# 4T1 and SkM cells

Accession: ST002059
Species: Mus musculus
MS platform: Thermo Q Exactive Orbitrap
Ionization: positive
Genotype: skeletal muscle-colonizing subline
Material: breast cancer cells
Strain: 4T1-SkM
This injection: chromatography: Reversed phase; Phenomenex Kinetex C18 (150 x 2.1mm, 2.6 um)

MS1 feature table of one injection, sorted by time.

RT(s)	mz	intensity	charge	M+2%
116	225.148	1.8e4	-	-
117	302.196	1.5e5	-	-
117	520.339	9.6e4	1	-
117	375.214	8.9e4	-	-
117	334.222	3.4e4	-	-
117	453.188	2.3e4	-	-
117	431.206	7.2e4	-	-
117	338.253	3.7e4	-	-
117	288.253	3.4e4	-	-
117	407.847	2.6e4	-	-
117	334.295	2.0e5	1	-
117	293.195	8.8e4	-	-
117	315.178	7.8e4	-	-
117	448.232	5.0e4	-	-
117	260.222	4.4e4	-	-
117	570.355	3.9e4	-	-
117	332.279	2.1e4	-	-
117	158.964	2.0e4	-	-
117	141.127	1.9e4	-	-
118	734.569	4.2e5	1	13
118	276.217	1.6e5	-	-
118	813.684	1.4e5	1	-
118	158.190	1.4e5	-	-
118	278.152	8.9e4	-	-
118	299.233	8.2e4	-	-
118	372.243	7.8e4	-	-
118	364.269	6.1e4	-	-
118	782.567	6.0e4	1	-
118	476.264	5.6e4	-	-
118	372.274	4.7e4	-	-
118	373.247	3.7e4	-	-
118	203.933	3.6e4	-	-
118	311.221	3.3e4	-	-
118	197.154	3.1e4	-	-
118	758.568	3.0e4	-	-
118	398.290	2.9e4	-	-
118	184.206	2.8e4	-	-
118	418.389	2.6e4	-	-
118	746.604	2.6e4	-	-
118	404.264	2.5e4	-	-
118	398.339	2.4e4	-	-
118	83.082	2.3e4	-	-
118	239.164	2.3e4	-	-
118	358.295	2.2e4	-	-
118	390.285	2.1e4	-	-
118	344.207	2.0e4	-	-
118	718.573	2.0e4	-	-
118	284.331	2.0e4	-	-
118	82.945	1.9e4	-	-
118	212.201	1.7e4	-	-
118	341.251	1.7e4	-	-
118	107.060	1.3e4	-	-
118	336.238	1.3e4	-	-
118	166.086	1.3e4	-	-
118	787.666	1.2e4	-	-
118	411.303	1.2e4	-	-
118	121.974	1.2e4	-	-
118	770.603	1.2e4	-	-
118	108.023	1.2e4	-	-
118	816.701	1.1e4	-	-
118	214.180	4.7e5	1	-
118	786.600	2.7e5	1	-
118	810.600	1.3e5	1	23
118	731.606	1.1e5	1	-
118	423.288	9.2e4	-	-
118	151.112	8.3e4	-	-
118	259.238	8.0e4	-	-
118	133.101	7.3e4	-	-
118	258.206	6.2e4	-	-
118	169.122	6.0e4	-	-
118	474.269	4.8e4	-	-
118	191.104	4.8e4	-	-
118	236.162	4.4e4	-	-
118	244.227	3.7e4	-	-
118	215.164	2.7e4	-	-
118	836.615	2.7e4	-	-
118	351.216	2.4e4	-	-
118	744.589	2.4e4	-	-
118	226.951	2.3e4	-	-
118	316.248	2.3e4	-	-
118	756.551	2.3e4	-	-
118	99.080	2.2e4	-	-
118	703.574	2.1e4	-	-
118	179.143	2.0e4	-	-
118	267.185	1.9e4	-	-
118	183.988	1.6e4	-	-
118	838.628	1.6e4	-	-
118	243.159	1.6e4	-	-
118	252.174	1.6e4	-	-
119	144.138	1.1e5	-	-
119	227.164	6.5e4	-	-
119	317.196	4.2e4	-	-
119	362.253	1.0e4	-	-
119	361.237	1.3e4	-	-
119	316.284	1.3e4	-	-
119	331.247	3.8e5	1	-
119	322.186	3.6e5	-	-
119	277.128	1.4e5	-	-
119	299.110	1.3e5	-	-
119	353.230	1.3e5	-	-
119	295.227	1.1e5	1	-
119	313.237	8.1e4	-	-
119	376.305	6.4e4	-	-
119	350.217	5.3e4	-	-
119	163.112	4.3e4	-	-
119	344.316	3.7e4	1	-
119	407.346	2.9e4	-	-
119	348.274	2.8e4	-	-
119	83.039	2.4e4	-	-
119	357.301	1.9e4	-	-
119	346.248	1.7e4	-	-
119	794.604	1.4e4	-	-
119	733.612	1.1e4	-	-
119	369.224	1.1e4	-	-
119	309.205	1.0e4	-	-
119	130.035	1.0e4	-	-
119	883.492	7.1e3	-	-
119	79.029	6.7e3	-	-
120	239.118	3.3e4	-	-
120	363.253	2.7e4	-	-
120	186.091	1.4e4	-	-
120	199.169	1.3e4	-	-
120	149.023	9.3e4	-	-
120	190.050	2.2e4	-	-
121	136.022	6.3e4	-	-
121	223.096	6.3e4	-	-
121	246.152	1.5e4	-	-
121	271.144	1.4e4	-	-
121	271.190	6.9e3	-	-
121	142.948	6.5e3	-	-
121	261.109	1.4e5	-	-
121	239.127	1.3e5	-	-
121	431.094	9.9e4	-	-
121	163.075	9.8e4	1	-
121	284.185	3.9e4	-	-
121	223.169	2.1e4	-	-
121	184.169	2.0e4	-	-
121	106.950	1.5e4	-	-
121	429.190	1.4e4	-	-
121	446.217	1.1e4	-	-
121	96.922	1.0e4	-	-
122	250.177	2.0e5	-	-
122	273.253	1.8e5	1	-
122	273.091	6.3e4	-	-
122	272.222	5.6e4	-	-
122	269.201	2.1e4	-	-
122	784.578	5.4e3	-	-
122	774.598	4.5e3	-	-
122	260.222	1.3e5	-	-
122	304.248	7.7e4	-	-
122	255.159	6.6e4	-	-
122	211.169	5.1e4	-	-
122	193.159	5.0e4	-	-
122	175.148	3.2e4	-	-
122	570.411	3.1e4	-	-
122	229.180	2.7e4	-	-
122	266.151	1.2e4	-	-
122	502.301	1.2e4	-	-
122	157.122	7.2e3	-	-
122	232.191	6.1e3	-	-
122	216.923	5.8e3	-	-
122	279.232	5.5e3	-	-
122	83.098	5.2e3	-	-
122	149.132	4.9e3	-	-
122	123.092	3.8e3	-	-
122	214.089	1.6e5	-	-
122	387.180	1.6e5	-	-
122	404.206	1.2e5	-	-
122	524.371	7.0e4	1	-
122	223.063	4.2e4	-	-
122	297.133	3.6e4	1	-
122	202.180	2.0e4	-	-
122	242.925	1.4e4	-	-
122	105.070	9.0e3	-	-
122	112.087	5.3e3	-	-
122	737.578	5.1e3	-	-
122	383.258	4.1e3	-	-
122	120.081	3.9e3	-	-
122	198.128	3.8e3	-	-
122	293.211	3.8e3	-	-
122	772.584	3.0e3	-	-
123	353.230	2.9e4	-	-
123	217.104	2.8e4	-	-
123	195.174	2.7e4	-	-
123	177.164	2.6e4	-	-
123	246.206	1.7e4	-	-
123	173.078	9.4e3	-	-
123	233.078	8.7e3	-	-
123	546.353	8.7e3	1	-
123	328.248	4.1e3	-	-
123	104.107	2.6e5	-	-
123	331.248	7.6e4	-	-
123	170.154	1.2e4	-	-
123	213.185	5.8e3	-	-
123	283.190	5.4e3	-	-
123	106.039	4.6e3	-	-
123	323.183	3.1e3	-	-
124	846.442	2.7e5	-	-
124	299.149	1.8e5	1	-
124	495.151	1.3e4	-	-
124	166.079	3.4e3	-	-
124	277.105	2.8e3	-	-
124	69.033	2.6e3	-	-
124	225.148	9.4e3	-	-
124	383.243	7.5e3	-	-
124	301.201	6.0e3	-	-
124	237.185	2.4e3	-	-
124	388.342	2.2e3	-	-
125	431.206	3.7e4	-	-
125	225.196	2.7e4	-	-
125	258.206	1.9e4	-	-
125	448.233	1.3e4	-	-
125	198.185	1.1e4	-	-
125	242.211	9.0e3	-	-
125	476.264	5.6e3	-	-
125	139.123	5.3e3	-	-
125	231.120	3.8e3	-	-
125	253.179	3.8e3	-	-
125	118.032	3.2e3	-	-
125	518.311	1.2e4	-	-
125	489.304	9.1e3	-	-
125	171.138	8.5e3	-	-
125	245.136	4.7e3	-	-
125	169.159	2.5e3	-	-
126	846.442	3.8e5	1	16
126	119.085	3.0e5	-	-
126	531.274	2.6e5	1	7
126	453.167	2.5e5	1	6
126	299.149	1.9e5	1	-
126	281.138	1.7e5	1	-
126	135.080	1.5e5	1	-
126	851.397	1.1e5	1	16
126	165.076	5.6e4	-	-
126	119.083	5.1e4	-	-
126	397.201	3.2e4	1	-
126	295.117	2.6e4	1	-
126	107.085	1.7e4	-	-
126	211.169	1.4e4	-	-
126	868.373	1.3e4	-	-
126	132.081	1.0e4	-	-
126	147.065	8.6e3	-	-
126	176.107	7.4e3	-	-
126	497.125	6.9e3	-	-
126	474.248	5.5e3	-	-
126	502.279	4.7e3	-	-
126	271.188	1.0e4	-	-
126	265.104	6.5e3	-	-
126	255.195	4.5e3	-	-
127	172.170	2.2e5	1	-
127	227.201	3.9e3	-	-
127	315.217	2.6e4	-	-
127	80.948	2.4e4	-	-
127	475.325	1.6e4	-	-
127	355.209	1.1e4	-	-
127	443.206	8.6e3	-	-
127	196.170	4.8e3	-	-
127	383.259	4.8e3	-	-
127	832.581	3.2e3	-	-
127	134.096	3.2e3	-	-
127	141.139	2.1e3	-	-
127	253.216	1.9e3	-	-
127	190.902	1.9e3	-	-
127	79.029	1.8e3	-	-
128	305.172	3.5e3	-	-
128	351.214	3.1e3	-	-
128	346.259	2.8e3	-	-
128	457.277	2.6e3	-	-
128	796.618	2.0e3	-	-
128	153.127	2.0e3	-	-
128	256.227	2.4e4	-	-
128	209.190	3.2e3	-	-
128	126.066	1.8e3	-	-
129	235.133	5.0e3	-	-
129	279.195	4.3e3	-	-
129	251.200	2.9e3	-	-
129	183.138	2.0e3	-	-
129	307.188	3.3e4	-	-
129	302.232	2.8e4	-	-
129	84.057	2.4e4	-	-
129	337.104	1.5e4	-	-
129	285.205	8.6e3	-	-
129	330.263	6.9e3	-	-
129	323.162	4.1e3	-	-
130	104.107	3.7e5	-	-
130	367.332	2.5e4	-	-
130	88.112	1.7e4	-	-
130	96.922	8.7e3	-	-
130	233.111	7.9e3	-	-
130	281.081	6.0e3	-	-
130	329.231	4.7e3	-	-
130	314.269	4.5e3	-	-
130	217.162	2.9e3	-	-
130	183.174	2.7e3	-	-
130	215.089	2.4e3	-	-
130	265.216	2.4e3	-	-
130	123.972	2.4e3	-	-
130	254.248	2.1e3	-	-
130	151.097	2.1e3	-	-
130	327.253	2.0e3	-	-
130	332.279	2.3e5	-	-
130	354.261	6.7e4	-	-
130	376.306	2.8e4	-	-
130	310.235	2.2e4	-	-
130	299.258	9.9e3	-	-
130	398.288	8.3e3	-	-
130	270.242	6.4e3	-	-
130	352.321	3.1e3	-	-
130	260.222	3.0e3	-	-
130	150.113	3.0e3	-	-
130	339.251	2.4e3	-	-
130	259.152	2.3e3	-	-
130	137.107	2.3e3	-	-
130	198.004	2.2e3	-	-
130	282.251	2.0e3	-	-
131	209.154	2.4e4	-	-
131	230.211	1.4e4	-	-
131	274.238	9.4e3	-	-
131	279.159	7.5e3	-	-
131	149.023	5.7e3	-	-
131	281.174	3.3e3	-	-
131	256.152	2.6e3	-	-
131	202.086	2.0e3	-	-
131	794.605	2.0e3	-	-
131	182.009	1.2e4	-	-
131	186.185	1.1e4	-	-
131	174.128	5.8e3	-	-
131	104.024	3.4e3	-	-
131	199.991	2.6e3	-	-
131	291.193	2.6e3	-	-
131	152.022	2.3e3	-	-
131	129.139	2.1e3	-	-
132	244.227	1.2e5	-	-
132	413.230	1.6e4	-	-
132	343.296	9.2e3	-	-
132	115.075	7.0e3	-	-
132	500.277	5.9e3	1	-
132	180.081	4.6e3	-	-
132	65.019	2.0e3	-	-
132	283.226	1.9e3	-	-
132	89.079	1.9e3	-	-
132	283.020	9.7e3	-	-
132	315.195	4.6e3	-	-
133	255.232	1.1e4	-	-
133	272.222	5.7e4	-	-
133	273.167	4.8e3	-	-
133	139.018	2.7e3	-	-
133	218.108	2.1e3	-	-
133	344.299	2.0e3	-	-
134	271.226	6.8e3	-	-
134	145.986	6.1e3	-	-
134	198.185	4.7e3	-	-
134	333.204	2.2e3	-	-
134	399.358	1.9e3	-	-
134	332.279	5.1e4	-	-
134	376.306	2.2e4	-	-
134	209.154	1.5e4	-	-
134	354.261	1.3e4	-	-
134	111.039	8.0e3	-	-
135	267.172	9.7e4	-	-
135	249.185	8.7e3	-	-
135	125.084	4.8e3	-	-
135	286.238	2.7e3	-	-
135	321.241	2.0e3	-	-
135	378.900	2.0e3	-	-
135	410.848	1.9e3	-	-
135	335.219	9.7e3	-	-
135	330.264	5.5e3	-	-
135	313.237	4.9e3	-	-
135	123.049	1.8e3	-	-
136	338.342	3.3e5	1	2
136	200.201	1.5e5	1	-
136	365.136	1.7e4	-	-
136	163.075	1.2e4	-	-
136	241.227	9.3e3	-	-
136	343.154	6.9e3	-	-
136	312.326	3.9e3	-	-
136	315.235	3.4e3	-	-
136	409.183	2.2e3	-	-
137	399.250	3.4e5	1	-
137	444.308	3.9e4	1	-
137	122.924	1.6e4	-	-
137	125.084	5.8e3	-	-
137	103.955	4.6e3	-	-
137	299.162	3.3e3	-	-
137	152.082	2.1e3	-	-
137	111.522	1.8e3	-	-
137	79.990	2.0e4	-	-
138	279.159	2.0e5	1	-
138	301.141	1.9e5	1	-
138	317.115	1.8e5	1	-
138	149.023	9.5e4	1	-
138	190.050	1.9e4	-	-
138	324.217	1.2e4	-	-
138	227.175	3.3e3	-	-
138	718.574	2.1e3	-	-
139	269.247	3.1e3	-	-
139	140.068	2.8e3	-	-
139	427.352	2.6e3	-	-
139	294.939	2.2e3	-	-
139	342.861	2.2e3	-	-
